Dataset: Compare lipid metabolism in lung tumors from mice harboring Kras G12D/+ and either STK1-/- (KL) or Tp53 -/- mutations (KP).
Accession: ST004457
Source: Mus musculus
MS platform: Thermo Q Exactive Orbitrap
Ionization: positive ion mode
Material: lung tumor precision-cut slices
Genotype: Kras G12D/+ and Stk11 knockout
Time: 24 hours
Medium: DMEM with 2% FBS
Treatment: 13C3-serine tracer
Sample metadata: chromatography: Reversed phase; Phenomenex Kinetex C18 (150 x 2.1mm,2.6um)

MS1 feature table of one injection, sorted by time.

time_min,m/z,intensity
1.50,345.086,8.2e5
1.52,344.984,8.3e5
1.52,350.228,5.5e5
1.57,396.009,6.0e5
1.59,338.050,2.1e6
1.59,453.967,6.6e5
1.60,455.964,6.2e5
1.61,256.821,6.0e6
1.61,254.823,4.5e6
1.61,430.696,4.4e6
1.61,372.737,3.6e6
1.61,488.654,2.8e6
1.61,434.690,2.0e6
1.61,370.740,1.9e6
1.61,376.731,1.2e6
1.61,268.104,1.2e6
1.61,448.667,9.0e5
1.61,436.687,7.2e5
1.62,432.693,4.1e6
1.62,490.651,3.2e6
1.62,258.817,3.1e6
1.62,548.610,2.4e6
1.62,492.648,2.0e6
1.62,316.776,1.6e6
1.62,608.566,1.5e6
1.62,494.645,8.0e5
1.62,260.814,7.2e5
1.62,340.047,7.0e5
1.62,544.616,6.8e5
1.63,374.734,3.2e6
1.63,314.779,2.6e6
1.63,550.607,1.9e6
1.63,606.568,1.8e6
1.63,428.699,1.8e6
1.63,486.657,1.2e6
1.63,664.527,9.0e5
1.63,552.604,8.8e5
1.64,546.613,1.9e6
1.64,604.571,1.2e6
1.64,666.524,8.7e5
1.64,610.562,8.6e5
1.64,504.628,7.7e5
1.64,312.782,1.7e6
1.64,454.740,1.3e6
1.64,446.670,9.2e5
1.64,271.964,9.1e5
1.64,572.654,7.2e5
1.64,390.708,6.4e5
1.65,272.794,1.1e6
1.65,512.699,9.1e5
1.65,622.543,6.3e5
1.65,285.902,6.3e5
1.65,662.530,6.2e5
1.66,278.868,2.0e6
1.66,280.865,1.9e6
1.66,478.785,1.8e6
1.66,536.743,1.3e6
1.66,398.779,1.3e6
1.66,480.782,1.2e6
1.66,456.737,1.1e6
1.66,506.626,9.5e5
1.66,336.826,8.3e5
1.66,388.711,8.0e5
1.66,564.584,7.7e5
1.66,570.657,6.3e5
1.67,618.746,1.5e6
1.67,446.868,1.4e6
1.67,620.743,1.1e6
1.67,270.797,6.2e5
1.67,340.820,5.6e5
1.68,594.702,9.8e5
1.68,654.657,6.7e5
1.68,624.539,6.0e5
1.68,630.613,5.8e5
1.69,396.782,1.9e6
1.69,394.785,1.2e6
1.69,476.788,1.2e6
1.69,538.740,1.1e6
1.69,514.696,9.7e5
1.69,676.705,8.8e5
1.69,452.743,6.6e5
1.69,467.921,6.4e5
1.69,652.660,6.0e5
1.69,508.623,5.8e5
1.70,418.829,2.6e6
1.70,254.983,2.1e6
1.70,560.788,1.7e6
1.70,724.794,1.5e6
1.70,338.823,1.1e6
1.70,304.909,1.1e6
1.70,596.699,9.2e5
1.70,534.746,7.3e5
1.70,616.749,7.2e5
1.70,736.660,6.9e5
1.70,698.752,6.6e5
1.70,442.874,4.5e6
1.70,666.835,1.9e6
1.70,360.871,1.8e6
1.70,362.868,1.6e6
1.70,422.823,1.5e6
1.70,722.797,9.8e5
1.70,678.702,9.3e5
1.70,282.862,6.3e5
1.71,420.826,3.2e6
1.71,524.877,3.0e6
1.71,608.877,2.7e6
1.71,582.835,1.9e6
1.71,642.791,1.8e6
1.71,748.838,1.6e6
1.71,700.749,1.3e6
1.71,644.788,1.3e6
1.71,558.791,1.1e6
1.71,504.826,1.1e6
1.71,640.794,1.1e6
1.71,726.791,1.0e6
1.71,692.876,6.4e5
1.72,384.915,4.5e6
1.72,444.871,4.4e6
1.72,502.829,2.3e6
1.72,302.912,1.9e6
1.72,664.838,1.6e6
1.72,562.785,1.2e6
1.72,702.746,9.6e5
1.72,470.912,7.5e5
1.72,494.759,5.6e5
1.73,584.832,2.4e6
1.73,632.921,2.1e6
1.73,500.832,1.8e6
1.73,746.841,1.4e6
1.73,586.829,1.0e6
1.73,328.954,9.1e5
1.73,518.803,6.9e5
1.73,476.947,6.8e5
1.73,740.768,6.4e5
1.74,606.880,2.5e6
1.74,436.800,9.5e5
1.74,610.873,8.1e5
1.74,434.803,7.5e5
1.75,466.918,7.3e6
1.75,528.871,9.2e5
1.75,558.950,6.2e5
1.75,305.157,6.1e5
1.75,576.762,6.1e5
1.76,548.921,4.5e6
1.76,630.924,3.8e6
1.76,326.957,3.0e6
1.76,460.845,1.1e6
1.76,542.848,8.8e5
1.77,468.915,4.6e6
1.77,550.918,2.7e6
1.77,688.883,2.0e6
1.77,714.924,1.6e6
1.77,274.964,1.2e6
1.77,658.765,6.1e5
1.77,712.927,2.5e6
1.77,600.806,7.9e5
1.77,520.973,5.9e5
1.78,492.960,3.7e6
1.78,574.962,2.1e6
1.78,482.892,1.6e6
1.78,400.889,1.1e6
1.78,458.848,1.0e6
1.78,668.832,9.1e5
1.79,654.969,4.6e6
1.79,262.925,3.0e6
1.79,736.972,2.9e6
1.79,261.131,9.0e5
1.80,572.966,7.3e6
1.80,418.988,1.3e6
1.80,680.016,8.1e5
1.80,598.809,6.1e5
1.80,648.895,5.8e5
1.80,516.806,5.7e5
1.81,484.889,1.1e6
1.81,540.851,8.5e5
1.81,566.892,7.5e5
1.81,582.994,7.1e5
1.82,738.968,1.1e6
1.82,564.895,1.1e6
1.82,622.854,7.0e5
1.82,704.857,6.9e5
1.82,706.854,6.2e5
1.83,299.009,4.6e6
1.83,326.056,1.7e6
1.83,573.969,1.0e6
1.83,545.018,8.1e5
1.83,333.991,7.8e5
1.84,516.011,2.9e6
1.84,682.809,7.0e5
1.84,298.064,3.5e6
1.84,508.934,9.0e5
1.84,427.088,7.4e5
1.84,402.886,7.2e5
1.84,342.931,7.0e5
1.85,424.934,2.4e6
1.85,444.098,2.1e6
1.85,526.101,2.1e6
1.85,298.025,1.6e6
1.85,314.982,7.5e5
1.86,598.014,1.7e6
1.86,491.966,1.3e6
1.86,419.152,1.2e6
1.86,670.943,8.7e5
1.86,624.851,7.7e5
1.86,473.124,5.7e5
1.87,302.074,3.8e6
1.87,392.105,2.2e6
1.87,340.072,1.4e6
1.87,588.940,1.2e6
1.87,276.902,1.0e6
1.87,608.104,6.0e5
1.88,679.013,4.5e6
1.88,506.937,2.2e6
1.88,500.991,1.3e6
1.88,646.898,8.4e5
1.88,728.901,7.3e5
1.88,328.035,6.6e5
1.88,284.009,5.8e5
1.89,282.096,9.5e5
1.89,426.931,9.0e5
1.90,537.194,4.5e6
1.90,297.069,4.1e6
1.90,377.106,6.6e5
1.90,588.960,5.9e5
1.91,391.121,1.9e6
1.91,694.987,6.7e5
1.91,355.046,8.1e5
1.92,424.908,5.7e5
1.93,448.143,1.3e6
1.94,384.077,1.2e6
1.94,538.198,8.3e5
1.94,463.015,7.9e5
1.95,378.069,2.6e6
1.95,448.999,1.3e6
1.95,596.927,6.2e5
1.96,311.089,1.1e6
1.96,506.958,7.7e5
1.96,300.946,7.2e5
1.96,517.012,6.3e5
1.97,448.978,4.2e6
1.97,271.002,8.9e5
1.97,295.115,8.8e5
1.97,448.952,6.1e5
1.98,612.984,1.3e6
1.98,702.974,5.5e5
1.98,530.981,2.9e6
1.98,538.969,1.1e6
1.99,366.975,3.0e6
1.99,531.002,2.0e6
1.99,299.089,1.0e6
1.99,695.008,6.8e5
2.00,284.993,1.7e6
2.00,283.115,6.2e5
2.01,366.949,8.1e5
2.01,620.971,7.4e5
2.02,308.991,8.5e5
2.02,374.962,8.1e5
2.03,514.924,7.6e5
2.06,390.994,1.5e6
2.06,472.997,6.7e5
2.07,292.959,2.6e6
2.07,613.005,1.2e6
2.09,456.965,1.3e6
2.10,310.040,6.6e5
2.15,313.104,6.9e5
2.17,341.157,6.7e5
2.18,357.131,8.1e5
2.19,267.120,7.4e5
2.19,295.094,5.7e5
2.22,279.120,6.3e5
2.36,327.178,6.2e5
2.53,355.172,5.9e5
2.55,268.131,8.4e5
2.56,252.157,1.4e6
2.70,344.984,1.0e6
2.80,297.131,6.3e5
2.87,262.982,7.3e5
3.78,334.186,8.1e5
3.89,282.147,1.8e6
4.00,288.154,1.5e6
4.03,267.175,2.1e6
4.29,336.202,1.0e6
4.33,299.162,5.9e5
4.35,353.232,1.4e6
4.36,287.244,2.7e6
4.36,317.211,1.5e6
4.36,335.222,1.5e6
4.36,299.200,6.9e5
4.37,375.214,2.4e6
4.39,318.191,1.1e6
4.44,280.188,8.5e5
4.55,268.188,3.4e6
4.65,425.337,9.1e5
4.65,399.199,6.9e5
4.69,327.162,6.2e5
4.71,294.204,2.2e6
4.71,254.211,2.1e6
4.71,272.222,9.5e5
4.75,378.212,2.5e6
4.78,439.353,2.4e6
4.78,479.345,1.1e6
4.80,319.270,7.0e5
4.81,298.178,1.2e6
4.81,271.227,1.0e6
4.83,362.217,2.0e6
4.83,502.192,7.4e5
4.86,341.232,6.9e5
4.88,452.249,1.3e6
4.89,341.178,5.8e5
4.92,453.368,5.2e6
4.92,493.361,2.6e6
4.92,530.427,7.1e5
4.94,250.178,1.8e6
4.94,295.227,8.2e5
4.95,439.353,9.9e5
4.95,521.164,7.7e5
4.95,336.201,6.0e5
4.96,516.208,5.0e6
4.97,343.188,3.4e6
4.98,279.193,6.1e5
5.01,449.149,1.0e6
5.01,466.175,8.4e5
5.05,387.180,1.9e6
5.06,383.167,1.3e6
5.08,507.377,7.1e5
5.09,453.368,1.9e6
5.10,530.224,5.5e5
5.11,300.290,1.0e6
5.13,586.416,5.7e5
5.14,310.235,1.3e6
5.21,263.201,2.6e6
5.21,325.285,1.9e6
5.21,303.193,1.2e6
5.23,327.008,1.8e6
5.23,313.237,1.6e6
5.23,331.002,6.2e5
5.23,674.505,6.0e5
5.25,258.206,7.4e5
5.26,400.306,7.2e5
5.28,256.227,9.1e5
5.28,344.243,6.5e5
5.30,302.305,1.5e6
5.32,644.458,7.5e5
5.37,271.227,1.1e6
5.38,337.105,1.8e6
5.38,285.242,1.0e6
5.39,315.123,1.0e6
5.47,433.331,2.1e6
5.48,702.500,6.8e5
5.51,317.247,5.9e5
5.53,431.316,6.9e5
5.53,272.222,6.8e5
5.55,325.201,5.6e5
5.58,734.525,6.1e5
5.59,344.280,2.1e6
5.60,319.224,4.6e6
5.61,690.499,1.2e6
5.61,409.174,8.6e5
5.61,446.241,8.6e5
5.61,326.199,6.2e5
5.62,387.192,6.1e6
5.62,381.251,1.4e6
5.63,402.343,1.4e6
5.64,646.473,1.9e6
5.65,357.310,5.7e5
5.67,311.126,2.3e6
5.67,602.447,1.9e6
5.67,685.583,1.5e6
5.67,289.179,9.9e5
5.67,332.279,1.3e6
5.68,270.315,2.4e6
5.68,594.160,9.9e5
5.68,599.263,6.7e5
5.71,271.274,2.3e6
5.72,558.421,2.1e6
5.73,288.253,1.6e6
5.74,293.208,3.4e6
5.74,253.216,2.8e6
5.74,327.232,1.2e6
5.74,371.326,7.5e5
5.74,294.206,6.9e5
5.74,388.305,1.2e6
5.75,514.395,2.0e6
5.76,321.149,1.0e6
5.76,440.277,8.9e5
5.78,343.133,8.1e5
5.79,303.231,4.0e6
5.80,470.368,1.9e6
5.80,343.225,1.5e6
5.81,327.078,1.5e6
5.84,279.195,6.5e5
5.85,426.342,1.7e6
5.86,323.266,1.5e6
5.87,355.152,2.2e6
5.87,328.215,1.8e6
5.88,698.179,1.0e6
5.88,676.234,8.9e5
5.88,614.181,1.1e6
5.88,528.410,7.7e5
5.89,256.144,8.7e5
